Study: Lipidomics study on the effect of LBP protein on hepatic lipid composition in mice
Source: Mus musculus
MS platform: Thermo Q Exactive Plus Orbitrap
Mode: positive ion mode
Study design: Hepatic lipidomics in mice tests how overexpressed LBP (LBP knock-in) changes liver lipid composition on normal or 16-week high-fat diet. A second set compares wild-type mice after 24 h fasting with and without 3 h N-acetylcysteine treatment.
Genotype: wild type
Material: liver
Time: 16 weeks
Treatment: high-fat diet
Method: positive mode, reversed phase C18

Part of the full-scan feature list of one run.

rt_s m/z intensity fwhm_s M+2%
716 794.572 9.8e4 8 -
716 863.628 9.4e4 6 -
716 866.668 7.4e4 6 -
716 824.559 7.0e4 6 -
718 780.595 4.2e5 7 -
718 596.601 9.9e4 15 -
719 748.626 2.6e5 7 18
719 629.516 1.6e5 8 -
719 624.561 1.1e5 7 -
721 306.896 4.6e4 26 -
724 565.570 1.0e5 24 -
725 288.923 6.2e5 277 -
725 691.531 3.5e5 7 -
725 686.576 2.3e5 7 -
725 799.673 2.0e5 8 -
725 774.638 1.6e5 4 -
725 707.504 1.2e5 6 -
725 1211.753 7.5e4 10 -
725 294.880 6.3e4 61 -
726 581.637 5.5e5 6 -
726 567.622 5.3e5 6 -
726 502.498 5.1e5 7 -
726 538.570 4.4e5 6 -
726 539.567 2.7e5 6 -
726 524.554 2.2e5 7 -
726 743.584 1.3e5 15 -
726 738.629 1.1e5 11 -
726 518.472 1.1e5 6 -
726 824.658 9.9e4 6 -
726 1206.799 9.3e4 13 -
728 782.610 1.1e5 7 -
728 1189.773 5.2e4 10 -
729 366.867 7.7e4 270 -
729 385.296 5.4e4 61 -
729 340.933 4.7e4 21 -
730 693.547 5.2e5 6 -
730 688.592 3.5e5 7 -
730 709.521 1.5e5 7 -
730 548.507 8.4e4 7 -
730 312.890 6.5e4 96 -
730 300.897 5.4e4 62 -
732 785.237 8.4e5 7 52
732 668.535 9.9e4 10 -
732 350.894 7.5e4 96 -
732 294.867 5.7e4 47 -
732 411.313 5.5e4 79 -
732 655.532 4.6e4 6 -
733 317.146 7.3e4 59 -
733 239.226 6.1e4 61 -
733 414.870 5.8e4 43 -
735 722.511 5.2e4 25 -
735 721.511 5.0e4 22 -
735 346.882 4.9e4 44 -
736 311.128 6.4e4 61 -
736 532.388 5.3e4 17 -
736 308.860 5.2e4 58 -
737 480.517 8.9e5 7 -
737 780.595 1.8e5 7 -
737 730.579 1.7e5 5 -
737 331.162 7.6e4 59 -
737 752.563 6.5e4 8 -
737 305.159 4.7e4 24 -
743 769.600 4.0e5 14 19
743 790.633 3.2e5 6 -
743 764.644 2.7e5 14 18
743 785.574 1.3e5 11 -
743 806.668 1.2e5 6 -
743 805.671 1.1e5 6 -
743 792.673 8.0e4 8 -
743 600.472 6.0e4 61 -
744 551.506 2.5e5 15 -
744 659.487 6.4e4 10 -
744 203.425 5.5e4 6 -
744 223.207 4.9e4 11 -
744 812.620 4.8e4 7 -
746 586.544 4.0e5 10 -
746 903.659 3.8e5 7 -
746 607.474 3.3e5 7 -
746 897.639 1.1e5 7 -
746 203.419 9.7e4 6 -
746 334.297 5.0e4 51 -
747 795.615 2.3e5 10 -
747 732.594 2.0e5 8 -
747 851.644 1.3e5 6 -
748 683.505 6.5e5 7 68
748 816.652 6.3e5 13 -
748 1221.351 4.7e5 6 93
748 1220.352 3.8e5 6 -
748 690.608 3.0e5 7 -
748 939.613 2.1e5 7 -
748 819.698 1.5e5 7 -
748 955.583 1.4e5 7 -
748 679.486 1.2e5 6 -
748 1186.024 1.1e5 6 -
748 329.270 8.5e4 172 -
748 307.228 7.8e4 36 -
748 358.260 6.5e4 117 -
748 300.218 6.1e4 176 -
748 383.318 5.8e4 233 -
748 310.211 5.7e4 43 -
748 207.103 5.6e4 90 -
748 259.119 5.1e4 65 -
748 483.371 5.1e4 13 -
750 825.628 6.6e5 5 19
750 945.630 4.5e5 7 -
750 810.156 3.7e5 5 -
750 871.625 3.2e5 7 -
750 867.613 3.1e5 7 40
750 907.623 2.6e5 7 -
750 887.597 2.6e5 7 -
750 314.279 2.5e5 11 -
750 595.533 2.4e5 7 -
750 929.605 2.3e5 7 -
750 838.634 1.6e5 8 -
750 413.313 1.2e5 7 -
750 996.589 1.1e5 5 -
750 894.631 1.1e5 11 -
750 886.592 1.1e5 7 -
750 1007.601 1.0e5 7 -
750 675.474 1.0e5 5 -
750 935.602 9.1e4 5 -
750 201.113 7.4e4 13 -
750 298.275 6.3e4 262 -
750 203.092 6.0e4 69 -
750 527.438 5.4e4 162 -
750 488.361 5.3e4 39 -
750 246.244 5.2e4 122 -
750 283.155 5.0e4 44 -
750 202.108 4.9e4 12 -
751 1238.056 7.4e5 5 39
751 1013.618 1.5e5 8 -
751 1023.575 1.2e5 7 -
751 356.290 8.7e4 80 -
751 312.227 7.3e4 22 -
751 355.249 7.3e4 29 -
751 904.836 7.1e4 35 -
751 205.160 7.0e4 208 -
751 489.400 6.8e4 145 -
751 221.191 6.5e4 324 -
751 415.214 6.3e4 127 -
751 903.822 5.4e4 16 -
751 293.176 4.8e4 110 -
751 226.181 4.7e4 50 -
752 1264.070 6.6e5 5 -
752 621.549 2.9e5 7 -
752 327.218 9.5e4 159 -
752 324.218 7.0e4 58 -
752 344.244 6.6e4 137 -
752 299.187 6.0e4 61 -
752 283.177 6.0e4 123 -
752 236.169 5.9e4 32 -
752 373.965 5.9e4 220 -
752 230.176 5.4e4 26 -
752 312.254 5.2e4 238 -
754 711.518 4.9e5 7 -
754 701.490 1.3e5 5 -
754 705.501 1.2e5 5 -
754 420.887 5.6e4 167 -
754 223.065 5.5e4 58 -
755 274.166 5.7e4 234 -
757 698.259 2.2e5 10 41
757 279.197 6.5e4 223 -
758 782.654 1.5e5 7 -
758 550.632 1.2e5 8 -
759 350.894 6.5e4 120 -
762 669.547 8.4e5 7 11
762 664.592 6.4e5 7 -
762 494.532 5.7e5 6 -
762 774.605 2.3e5 7 -
762 685.521 2.1e5 7 -
762 751.567 2.0e5 10 -
762 842.669 1.0e5 7 -
762 796.586 9.1e4 6 -
762 692.624 7.1e4 6 -
764 621.605 7.3e4 5 -
764 764.642 6.8e4 18 -
764 769.600 5.0e4 8 -
764 219.139 4.8e4 151 -
765 788.617 5.0e4 14 -
768 616.568 5.7e5 5 -
768 594.586 3.7e5 5 -
768 576.575 1.6e5 5 -
768 492.887 5.9e4 139 -
769 832.669 1.9e5 6 -
769 810.689 1.3e5 6 -
770 815.704 1.1e5 8 -
770 848.775 6.5e4 11 -
770 453.231 5.0e4 23 -
770 880.750 4.9e4 26 -
770 722.510 4.8e4 50 -
770 273.170 4.6e4 88 -
772 668.599 3.1e5 6 -
772 646.617 2.0e5 7 -
772 494.532 1.7e5 7 -
772 752.644 9.1e4 17 -
773 806.652 7.6e5 7 17
773 784.671 4.8e5 7 -
773 757.600 9.9e4 15 -
773 368.885 4.6e4 128 -
775 789.688 2.4e5 7 -
